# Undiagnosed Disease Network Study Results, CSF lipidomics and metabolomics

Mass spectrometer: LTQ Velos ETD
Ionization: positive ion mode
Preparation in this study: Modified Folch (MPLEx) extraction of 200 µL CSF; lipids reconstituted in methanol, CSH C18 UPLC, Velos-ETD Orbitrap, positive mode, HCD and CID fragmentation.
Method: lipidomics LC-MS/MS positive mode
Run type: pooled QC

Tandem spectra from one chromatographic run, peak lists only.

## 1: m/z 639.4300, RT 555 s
583.2584 / 999, 582.3925 / 259, 527.1739 / 50, 355.1364 / 45, 354.1539 / 58, 353.1703 / 33

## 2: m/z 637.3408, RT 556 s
637.3421 / 992, 581.2826 / 998, 525.2210 / 250, 353.1880 / 999, 297.1253 / 119, 241.0626 / 77, 165.0312 / 140

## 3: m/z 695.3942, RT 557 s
695.3941 / 136, 637.3414 / 999, 613.4137 / 33, 581.2794 / 322, 525.2113 / 41, 353.1879 / 175

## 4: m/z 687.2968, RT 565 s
687.2978 / 230, 631.2351 / 999, 575.1727 / 811, 519.1102 / 148, 387.1490 / 679, 331.0865 / 255, 198.9923 / 203

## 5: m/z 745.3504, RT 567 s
736.9431 / 35, 728.5444 / 434, 727.4758 / 999, 713.6434 / 50, 710.3661 / 47, 709.4268 / 36, 707.4598 / 48, 702.6134 / 73, 701.2897 / 113, 689.3986 / 30, 688.2126 / 31, 687.2881 / 207, 686.3640 / 113, 685.3301 / 241, 683.4400 / 35, 671.5651 / 47, 669.3075 / 35, 663.4260 / 51, 661.0839 / 63, 660.3135 / 195, 659.5425 / 107, 639.5990 / 34, 490.0850 / 34, 489.1335 / 49, 371.1417 / 35

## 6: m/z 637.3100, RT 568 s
581.2408 / 999, 525.1794 / 255, 393.0865 / 89, 353.1878 / 142

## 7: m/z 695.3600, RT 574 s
695.3668 / 999, 686.9594 / 30, 677.4049 / 232, 665.1414 / 57, 663.3904 / 35, 659.3270 / 70, 657.7278 / 26, 651.5145 / 66, 650.4713 / 68, 639.3436 / 44, 637.3724 / 204, 636.7661 / 103, 635.1405 / 56, 621.3774 / 32, 610.9093 / 75, 610.0963 / 107, 605.4564 / 52, 597.1774 / 37, 575.3986 / 30, 555.3600 / 26, 509.1581 / 30, 491.3237 / 22, 467.1128 / 26, 457.1989 / 81, 414.1991 / 75, 364.3736 / 20, 263.1166 / 21, 184.1082 / 122

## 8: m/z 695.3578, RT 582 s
687.0355 / 97, 678.4651 / 317, 677.5049 / 837, 676.6436 / 100, 665.0383 / 130, 662.9780 / 90, 657.5353 / 132, 651.2518 / 142, 637.3289 / 999, 635.5107 / 423, 626.8692 / 186, 621.3749 / 333, 613.2719 / 96, 609.8866 / 212, 597.0453 / 163, 594.0254 / 152, 579.5833 / 119, 575.5971 / 104, 540.4668 / 298, 520.9297 / 84, 457.1903 / 160, 439.2912 / 229, 413.1923 / 135, 411.2056 / 87, 311.3415 / 82, 309.3705 / 81, 184.9218 / 171, 184.0508 / 560

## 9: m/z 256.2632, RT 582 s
239.2047 / 999, 238.2401 / 238, 221.1691 / 781, 203.1433 / 493, 200.0464 / 31, 197.1462 / 38, 179.2283 / 42, 169.0716 / 56, 157.2031 / 49, 125.1271 / 36, 121.0963 / 34, 102.1415 / 78

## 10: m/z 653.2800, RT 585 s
653.2802 / 647, 621.3108 / 32, 597.2198 / 999, 541.1578 / 364, 447.1698 / 173, 409.0637 / 79, 385.1605 / 39, 369.1828 / 541, 329.0973 / 99, 181.0262 / 66

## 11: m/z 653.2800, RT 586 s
597.8900 / 31, 597.2188 / 999, 541.1612 / 93, 447.1826 / 235, 369.1974 / 822

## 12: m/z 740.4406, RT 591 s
653.3364 / 40, 621.3063 / 79, 597.2666 / 37, 447.1698 / 334, 369.1823 / 999, 184.0735 / 69, 181.0262 / 52

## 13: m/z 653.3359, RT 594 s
653.3389 / 109, 621.3105 / 59, 597.2761 / 57, 447.1696 / 302, 369.1826 / 999, 267.1507 / 35, 181.0261 / 241

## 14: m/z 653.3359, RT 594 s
597.2797 / 222, 447.1581 / 261, 369.1883 / 999

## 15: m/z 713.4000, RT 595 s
655.3535 / 999, 654.4282 / 292, 653.6850 / 89, 371.1414 / 68, 370.2010 / 69, 369.1554 / 57

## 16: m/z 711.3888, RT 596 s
653.3363 / 79, 621.3118 / 82, 597.2721 / 36, 447.1696 / 313, 369.1826 / 999, 181.0263 / 48

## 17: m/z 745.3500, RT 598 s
745.3454 / 400, 687.2981 / 999, 631.2346 / 595, 575.1707 / 81, 569.2244 / 46, 543.8197 / 41, 520.8951 / 55, 478.1558 / 43, 387.1472 / 61, 378.2773 / 53, 366.1859 / 42, 321.7302 / 46, 259.2709 / 42, 257.8386 / 49, 249.3139 / 38, 177.1109 / 58, 167.1333 / 42, 133.0858 / 181, 116.8364 / 43, 95.9630 / 39, 92.0730 / 35

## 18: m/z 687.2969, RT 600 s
687.2990 / 235, 632.2407 / 145, 631.2363 / 999, 576.1768 / 98, 575.1736 / 802, 519.1111 / 161, 388.1529 / 61, 387.1495 / 707, 331.0870 / 261, 198.9926 / 227

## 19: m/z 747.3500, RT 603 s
729.6564 / 57, 689.2972 / 999, 688.2929 / 406, 687.3060 / 165, 506.1501 / 33

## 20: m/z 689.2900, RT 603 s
689.2969 / 230, 633.2339 / 999, 632.2382 / 239, 631.2336 / 30, 577.1711 / 750, 576.1756 / 188, 575.1738 / 43, 521.1079 / 141, 520.1131 / 33, 389.1463 / 583, 388.1522 / 148, 387.1488 / 112, 333.0833 / 195, 332.0895 / 44, 331.0863 / 50, 200.9891 / 165, 198.9922 / 66

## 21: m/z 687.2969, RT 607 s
687.2982 / 200, 631.2355 / 999, 575.1729 / 907, 519.1104 / 189, 387.1490 / 803, 331.0866 / 325, 239.0473 / 38, 198.9924 / 269

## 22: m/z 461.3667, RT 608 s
443.3608 / 31, 401.3467 / 198, 400.3407 / 50, 223.1382 / 606, 206.1115 / 927, 205.1054 / 999, 204.0992 / 57, 192.0959 / 36, 191.1120 / 72, 190.1057 / 34, 164.1010 / 44, 163.1170 / 609, 163.0951 / 38, 162.1107 / 199, 136.1061 / 36, 134.0905 / 34

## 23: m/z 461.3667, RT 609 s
443.3540 / 170, 442.3505 / 113, 429.3207 / 671, 428.3192 / 261, 401.3187 / 179, 400.3338 / 63, 223.1048 / 999, 222.1865 / 57, 206.0837 / 156, 205.0781 / 189, 163.1066 / 30

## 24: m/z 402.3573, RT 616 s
402.3620 / 795, 384.3906 / 145, 370.2476 / 34, 269.2196 / 999, 174.1383 / 654, 156.1437 / 87

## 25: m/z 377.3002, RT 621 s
360.3072 / 243, 359.4365 / 236, 261.1875 / 80, 229.2474 / 32, 211.2518 / 67, 195.1995 / 36, 135.1168 / 218, 132.0374 / 721, 116.0609 / 56, 102.0474 / 150, 101.0612 / 75, 92.1193 / 467, 86.0775 / 214, 85.0849 / 999

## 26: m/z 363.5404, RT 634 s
315.1717 / 206, 298.7912 / 237, 297.7062 / 269, 257.1431 / 206, 243.8906 / 188, 191.9987 / 204, 175.9706 / 195, 158.9603 / 199, 122.9727 / 164, 100.0646 / 177, 90.1262 / 999

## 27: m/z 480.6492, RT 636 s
180.1756 / 358, 167.9938 / 108, 163.1492 / 208, 162.1429 / 240, 134.1337 / 999, 133.1275 / 87

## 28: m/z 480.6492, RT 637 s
463.5189 / 627, 462.3812 / 999, 388.6505 / 35, 167.9837 / 77, 163.2008 / 48, 162.1459 / 54, 135.1458 / 44, 134.0769 / 487, 133.0878 / 40

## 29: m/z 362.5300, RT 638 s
312.7609 / 209, 310.8109 / 185, 306.1254 / 535, 279.0058 / 214, 250.2202 / 245, 212.0789 / 999, 211.0756 / 705, 190.0095 / 212, 163.9861 / 204, 156.1398 / 295, 152.0701 / 222, 133.0642 / 200, 114.0587 / 189, 90.1264 / 663

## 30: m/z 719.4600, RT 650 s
702.4462 / 999, 701.8224 / 252, 663.2936 / 155, 646.4353 / 206, 645.5162 / 61, 534.2142 / 35, 192.1082 / 31, 191.0985 / 45

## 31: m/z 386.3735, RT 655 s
378.0858 / 168, 369.2082 / 999, 368.2157 / 526, 358.4080 / 171, 351.3197 / 187, 350.0510 / 476, 348.2502 / 127, 344.3175 / 84, 331.1132 / 521, 330.2281 / 232, 329.2025 / 182, 328.1686 / 241, 327.1526 / 457, 326.3196 / 537, 320.0942 / 209, 311.9617 / 114, 310.2536 / 176, 309.3302 / 70, 306.9489 / 78, 301.0227 / 158, 281.2021 / 85, 255.1710 / 97, 250.2687 / 97, 212.1901 / 88, 204.0208 / 84, 184.1730 / 75, 154.1627 / 96, 133.0864 / 79

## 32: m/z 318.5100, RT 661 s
236.2737 / 43, 175.1949 / 132, 111.1128 / 999, 108.1119 / 101, 96.1209 / 134, 95.1160 / 775

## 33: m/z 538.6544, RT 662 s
238.1814 / 118, 206.1550 / 999, 146.1117 / 509, 132.1181 / 239, 132.0960 / 406, 131.1120 / 39

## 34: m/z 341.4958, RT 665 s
334.3324 / 96, 327.2593 / 49, 324.2125 / 199, 323.1666 / 999, 313.2783 / 72, 299.3563 / 285, 298.2699 / 39, 297.2672 / 38, 295.1341 / 56, 285.2368 / 260, 283.1386 / 58, 281.1956 / 275, 271.2380 / 43, 267.1634 / 196, 264.9843 / 49, 257.1693 / 75, 249.1357 / 38, 239.2540 / 150, 224.9552 / 64, 223.0203 / 42, 211.1790 / 86, 209.0459 / 68, 183.0367 / 63, 170.2005 / 38, 155.1222 / 69, 133.0528 / 38, 95.0513 / 100, 88.0597 / 112

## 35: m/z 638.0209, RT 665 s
582.2466 / 999, 581.2431 / 764, 526.1843 / 296, 525.1823 / 327, 469.1152 / 48, 394.0928 / 74, 393.0875 / 226, 337.0240 / 86, 262.0462 / 41, 261.0427 / 50

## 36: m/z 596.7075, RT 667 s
579.4586 / 84, 578.4853 / 127, 561.2778 / 31, 538.6075 / 999, 537.5790 / 85, 278.8748 / 34

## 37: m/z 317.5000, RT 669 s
299.3338 / 999, 286.7365 / 89, 275.2746 / 113, 261.2087 / 228, 258.1350 / 188, 235.2818 / 177, 221.2297 / 109, 214.2672 / 92, 207.2170 / 94, 201.2173 / 188, 177.1823 / 246, 173.1361 / 104, 163.1942 / 213, 145.0938 / 91, 135.1374 / 430, 127.1338 / 342, 126.0672 / 681, 121.0907 / 210, 108.1434 / 291, 107.1360 / 113, 96.1353 / 259, 80.1047 / 97

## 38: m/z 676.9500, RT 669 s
676.9525 / 999, 376.4563 / 339, 375.4487 / 87, 357.4395 / 470

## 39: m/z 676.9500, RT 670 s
676.9412 / 410, 376.3669 / 32, 359.3437 / 63, 358.4015 / 999

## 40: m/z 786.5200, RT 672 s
779.9121 / 200, 700.9188 / 257, 615.7650 / 228, 567.7026 / 207, 533.2290 / 627, 435.2494 / 999, 374.2081 / 664, 318.7257 / 183, 311.2940 / 319, 262.7191 / 180, 243.2375 / 193, 233.7308 / 176, 168.8090 / 178, 143.0296 / 166, 124.9500 / 167, 120.9658 / 203, 118.0289 / 192, 114.1225 / 164, 107.9666 / 286

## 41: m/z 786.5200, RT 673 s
769.6328 / 359, 768.6864 / 195, 750.6804 / 74, 749.9517 / 60, 730.5766 / 103, 728.7219 / 374, 727.5945 / 156, 726.3472 / 146, 719.0393 / 119, 717.9101 / 147, 705.0479 / 298, 703.9802 / 160, 702.0176 / 172, 700.9938 / 735, 679.4988 / 59, 610.4746 / 62, 600.3289 / 38, 568.4171 / 48, 533.3044 / 999, 505.6125 / 49, 486.3901 / 39, 485.2592 / 38, 468.4428 / 117, 467.7365 / 120, 435.1000 / 110, 427.4101 / 53, 374.2844 / 211, 311.3740 / 64

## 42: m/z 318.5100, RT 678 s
270.9583 / 82, 254.3170 / 67, 233.2493 / 56, 197.1743 / 85, 194.2503 / 38, 165.1812 / 56, 150.1870 / 71, 142.1475 / 163, 137.0143 / 38, 124.1098 / 100, 112.1245 / 131, 111.1315 / 999, 96.0816 / 132, 94.1263 / 141, 92.1151 / 79

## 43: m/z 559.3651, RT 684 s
540.3709 / 350, 503.2767 / 987, 448.3430 / 228, 447.2132 / 999, 324.6910 / 246, 308.8580 / 216, 240.9048 / 448, 185.7781 / 260, 167.8340 / 218, 166.1717 / 250, 133.0860 / 352

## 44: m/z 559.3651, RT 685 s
551.0115 / 60, 542.4349 / 396, 541.3834 / 999, 540.4307 / 151, 527.4063 / 121, 524.6682 / 54, 523.5028 / 128, 522.7636 / 149, 517.2858 / 52, 513.3973 / 64, 503.2514 / 955, 502.5927 / 57, 501.4263 / 188, 500.7830 / 83, 499.1329 / 152, 487.3912 / 97, 474.4089 / 125, 447.2880 / 122, 443.3760 / 59, 438.0795 / 65, 421.3379 / 73, 414.4380 / 64, 405.3170 / 50, 329.2610 / 48, 314.1768 / 44, 283.2653 / 44, 275.1831 / 54, 240.9554 / 133

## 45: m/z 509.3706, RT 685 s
492.4689 / 150, 491.3134 / 999, 477.2996 / 108, 473.6803 / 66, 471.1690 / 123, 467.0313 / 113, 464.5673 / 70, 463.3278 / 66, 451.3994 / 247, 449.2722 / 339, 434.6945 / 79, 427.1997 / 79, 419.3771 / 94, 415.3455 / 71, 407.3865 / 62, 397.1351 / 739, 395.3253 / 59, 393.0619 / 64, 381.1624 / 68, 369.3568 / 58, 366.4354 / 67, 291.1419 / 58, 285.1175 / 68, 257.0642 / 238, 249.1766 / 63, 227.1795 / 140, 190.9489 / 140, 189.1206 / 59

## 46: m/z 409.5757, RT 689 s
376.6501 / 400, 109.1034 / 999, 108.1281 / 61

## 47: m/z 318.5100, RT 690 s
287.3569 / 476, 280.0418 / 220, 277.3118 / 238, 275.3255 / 278, 216.2208 / 213, 165.1040 / 184, 150.1753 / 202, 108.0649 / 999, 96.0874 / 810

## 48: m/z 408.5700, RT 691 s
348.2577 / 115, 109.1019 / 999, 108.0957 / 541

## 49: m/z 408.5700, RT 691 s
377.1567 / 76, 349.3238 / 31, 109.0809 / 999, 108.1129 / 525

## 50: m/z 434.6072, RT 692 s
134.1336 / 999

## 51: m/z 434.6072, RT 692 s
415.6601 / 111, 135.0441 / 33, 134.1013 / 999, 133.1512 / 41
